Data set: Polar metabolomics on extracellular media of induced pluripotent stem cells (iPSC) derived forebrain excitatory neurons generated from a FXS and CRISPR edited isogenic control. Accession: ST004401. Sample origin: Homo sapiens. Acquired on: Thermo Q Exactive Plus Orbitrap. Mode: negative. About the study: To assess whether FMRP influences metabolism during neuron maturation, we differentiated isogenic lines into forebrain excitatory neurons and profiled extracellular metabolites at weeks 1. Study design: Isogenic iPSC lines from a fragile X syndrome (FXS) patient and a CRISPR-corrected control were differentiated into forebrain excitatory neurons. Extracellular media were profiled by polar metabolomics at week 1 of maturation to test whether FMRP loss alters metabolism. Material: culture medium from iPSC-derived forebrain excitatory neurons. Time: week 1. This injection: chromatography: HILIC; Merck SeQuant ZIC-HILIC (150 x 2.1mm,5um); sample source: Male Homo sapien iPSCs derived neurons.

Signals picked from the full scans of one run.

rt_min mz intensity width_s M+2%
6.59 236.094 4.2e4 4 -
6.59 257.080 4.0e4 4 -
6.59 231.107 4.0e4 32 -
6.59 265.085 4.0e4 4 -
6.59 245.116 3.9e4 4 -
6.59 248.115 3.7e4 4 -
6.59 284.127 3.7e4 4 -
6.59 168.041 3.6e4 6 -
6.59 256.121 3.5e4 6 -
6.59 272.116 3.4e4 4 -
6.59 229.109 3.3e4 7 -
6.59 298.106 3.2e4 4 -
6.62 235.121 2.3e5 52 -
6.62 142.086 1.2e5 54 -
6.62 289.071 9.3e4 11 -
6.62 79.956 7.8e4 42 -
6.62 120.995 6.1e4 60 -
6.62 297.153 5.4e4 40 -
6.62 234.036 5.3e4 13 -
6.62 124.970 5.2e4 35 -
6.62 238.870 4.8e4 10 -
6.62 325.185 1.1e5 69 -
6.64 194.043 2.2e5 16 -
6.64 187.116 7.4e4 19 -
6.64 194.905 5.0e4 13 -
6.64 291.066 4.7e4 6 -
6.67 87.044 2.8e5 30 -
6.67 121.087 2.3e5 13 -
6.67 187.073 1.0e5 6 -
6.67 118.003 9.9e4 14 -
6.67 230.068 7.7e4 3 -
6.67 158.054 7.6e4 9 -
6.67 238.073 7.6e4 3 -
6.67 123.030 7.3e4 9 -
6.67 149.035 6.8e4 14 -
6.67 186.067 6.4e4 7 -
6.67 216.052 6.3e4 6 -
6.67 131.043 6.3e4 9 -
6.67 240.100 6.0e4 4 -
6.67 271.095 5.2e4 6 -
